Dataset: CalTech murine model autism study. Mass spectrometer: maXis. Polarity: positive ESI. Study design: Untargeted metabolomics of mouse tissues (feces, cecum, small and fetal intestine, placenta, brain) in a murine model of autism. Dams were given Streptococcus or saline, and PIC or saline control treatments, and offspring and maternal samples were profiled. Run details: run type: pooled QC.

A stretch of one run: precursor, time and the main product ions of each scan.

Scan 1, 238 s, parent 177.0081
strong (>30%): 98.9796 116.9858 119.0464 122.0181 127.0249 133.9296 143.0695 150.9659 156.0603 162.0310 167.9740

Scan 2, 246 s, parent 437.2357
strong (>30%): 437.2385
medium (5-30%): 102.0563 137.0776 164.0339 179.1902 186.0965 193.0077 199.0730 212.9564 216.0943 222.9703 244.1237 245.0967 246.9365 265.9586 268.9961 290.1175 297.1148 300.6958 305.9896 313.2045 314.9929 327.9133 339.2127 341.0385 347.0096 348.0263 348.8181 348.9956 355.2084 360.0878 365.0746 380.4460 413.0005 413.0369 435.5181

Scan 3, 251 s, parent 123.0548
strong (>30%): 123.0565
weak (<5%): 78.0351 98.0257 113.9613

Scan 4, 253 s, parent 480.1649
strong (>30%): 139.0906 174.0611 179.0534 243.0827 288.0511 308.8963 331.1200 340.2365 351.1178 372.2016 436.9270 468.7466 480.1717
medium (5-30%): 86.0970 131.0115 156.0090 177.0516 178.2297 182.9042 223.1315 224.9908 226.0384 305.0894 341.1736 341.8804 345.1023 347.2009 359.1204 363.9469 397.4488 404.9027 406.1415 410.2172 419.1506 449.8699 477.2984

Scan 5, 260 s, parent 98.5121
strong (>30%): 87.0045 96.0092
medium (5-30%): 77.9988 86.0059 86.9724 87.0385

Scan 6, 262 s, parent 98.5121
strong (>30%): 87.0052 96.0089
medium (5-30%): 77.9987 86.0265

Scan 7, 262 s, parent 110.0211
strong (>30%): 87.0037 95.0317 104.0360 106.0210
medium (5-30%): 77.9982 79.0010 88.9464 90.0102 96.0094 97.0211 99.0099

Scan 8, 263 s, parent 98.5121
strong (>30%): 87.0049 96.0049
medium (5-30%): 87.8721 87.9687 88.0754

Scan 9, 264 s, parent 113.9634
strong (>30%): 90.9458 113.9630

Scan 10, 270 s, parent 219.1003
strong (>30%): 219.0982
medium (5-30%): 97.9865 98.9731 123.0789 128.0615 129.0695 131.0831 139.9821 144.9585 159.0416 159.0811 163.0128 174.0005 176.9935 178.0261 178.9952 181.1091 186.0181 188.0807 189.0247 193.0486 194.9662 195.0088 200.0222 200.1262 202.9388 207.9824 209.0331 213.9666
weak (<5%): 140.9915 165.0095

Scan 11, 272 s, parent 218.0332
strong (>30%): 95.0838 116.9828 128.0160 130.0321 140.0027 140.0714 150.9868 151.0862 151.9730 158.0132 159.0786 160.9741 163.0061 173.0615 176.9809 177.0023 178.0634 194.9850 195.0156 202.1271 205.0256 207.9865 210.9273
medium (5-30%): 141.0221 158.9901 173.0101

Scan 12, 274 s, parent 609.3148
strong (>30%): 609.3076
medium (5-30%): 102.0533 102.0706 120.0786 139.0804 155.0835 155.1167 167.0778 171.1158 173.0919 179.0489 235.0894 235.1117 240.0987 256.9749 263.0306 266.1185 288.1896 301.9277 309.0982 356.2780 356.7377 357.1894 363.1753 396.4611 410.2644 421.1394 439.0831 439.5219 448.9492 450.6987 495.5265 570.2213 573.1376 577.7504 602.2184

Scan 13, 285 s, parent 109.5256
strong (>30%): 87.0042 96.0095
medium (5-30%): 77.9989 86.0070 98.0216
weak (<5%): 78.0255 82.9957 88.0045 95.0123 97.0084 97.0720 99.0148

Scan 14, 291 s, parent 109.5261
strong (>30%): 77.9998 87.0036 96.0091
medium (5-30%): 77.0000 89.0083 90.9461 91.1239 97.0278 99.0142 105.0153 107.0240

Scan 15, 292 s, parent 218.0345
strong (>30%): 102.0916 106.0848 116.9867 135.0012 144.9910 153.9784 156.7991 158.9761 161.0946 171.9967 173.9910 176.9582 177.0122 177.0965 179.7787 182.0384 195.0175 200.1992 218.0371
medium (5-30%): 110.9744 140.9727 154.8923 158.9944 174.0911

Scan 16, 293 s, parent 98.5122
strong (>30%): 87.0034 96.0015

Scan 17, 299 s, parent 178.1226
strong (>30%): 178.1241
medium (5-30%): 84.9581 116.9840 118.0710 119.0554 135.0882 136.0724 137.0079 158.9989 161.9616 163.0792 173.0610

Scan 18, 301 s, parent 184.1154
strong (>30%): 141.9576 156.1376 161.0967 184.1138
medium (5-30%): 76.0242 81.0661 86.1040 98.9751 101.9499 113.9641 117.0254 121.0262 127.0942 135.0051 140.0006 141.0049 141.9878 142.9832 143.0914 144.0909 146.9786 146.9962 158.0220 159.9581 160.9882 163.0086 163.1149 165.0079 167.0920 176.9729 181.9845
weak (<5%): 97.9696 99.9928

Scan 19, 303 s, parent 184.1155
strong (>30%): 141.9563 143.0869 161.1004 184.1157
medium (5-30%): 75.0242 77.0020 95.0164 97.9657 98.9845 102.9636 102.9939 103.0206 110.1093 111.9880 113.9632 121.0335 123.0028 137.0882 139.0103 140.1135 142.9490 143.9981 144.0218 144.9949 145.1077 157.1384 157.9683 159.0099 159.9619 160.9889 162.0328 170.0005 176.0223 179.0414 179.1123

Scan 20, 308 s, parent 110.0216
strong (>30%): 78.0003 87.0034 96.0101 99.0144
medium (5-30%): 86.0051 97.0018 108.0203

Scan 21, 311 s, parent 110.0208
strong (>30%): 77.0001 87.0040 99.0128 107.0266
medium (5-30%): 93.0348

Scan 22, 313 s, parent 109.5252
strong (>30%): 86.0061 87.0051 96.0092
medium (5-30%): 78.0001 87.9653 92.0123 95.0105 98.0121 99.0144 100.0567 105.0140

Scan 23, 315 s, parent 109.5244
strong (>30%): 86.0081 87.0025 96.0105
medium (5-30%): 89.0354 95.0111 96.9989 98.0184 99.9458 105.9256 107.0205

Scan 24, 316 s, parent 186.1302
strong (>30%): 163.1167 164.0259
medium (5-30%): 76.9982 81.9612 90.9462 98.9753 107.0677 116.9704 116.9857 121.0326 123.1159 125.9850 128.0928 134.9972 140.0036 140.0928 144.0218 144.9848 145.1053 146.0223 146.1096 146.9977 147.0820 149.0167 155.0576 156.0575 158.0162 161.9343 162.0025 162.0368 162.0923 163.0212 163.0427 174.9881 181.0145 181.1261

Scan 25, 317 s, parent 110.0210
strong (>30%): 77.9996 87.0036 96.0104 99.0118
medium (5-30%): 95.9266 99.9457

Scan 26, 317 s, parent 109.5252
strong (>30%): 87.0053 96.0068
medium (5-30%): 81.9364 82.9971 87.0378 89.0108 97.0096

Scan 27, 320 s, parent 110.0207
strong (>30%): 87.0048 96.0078
medium (5-30%): 78.0000 82.9968 98.0117 99.0121 107.0207

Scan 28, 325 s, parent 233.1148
strong (>30%): 233.1152
medium (5-30%): 175.1001 203.0400 209.0013
weak (<5%): 163.0293

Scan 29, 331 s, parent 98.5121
strong (>30%): 78.0010 79.0055 86.0027 87.0045 96.0107

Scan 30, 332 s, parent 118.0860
strong (>30%): 118.0864
medium (5-30%): 115.9569
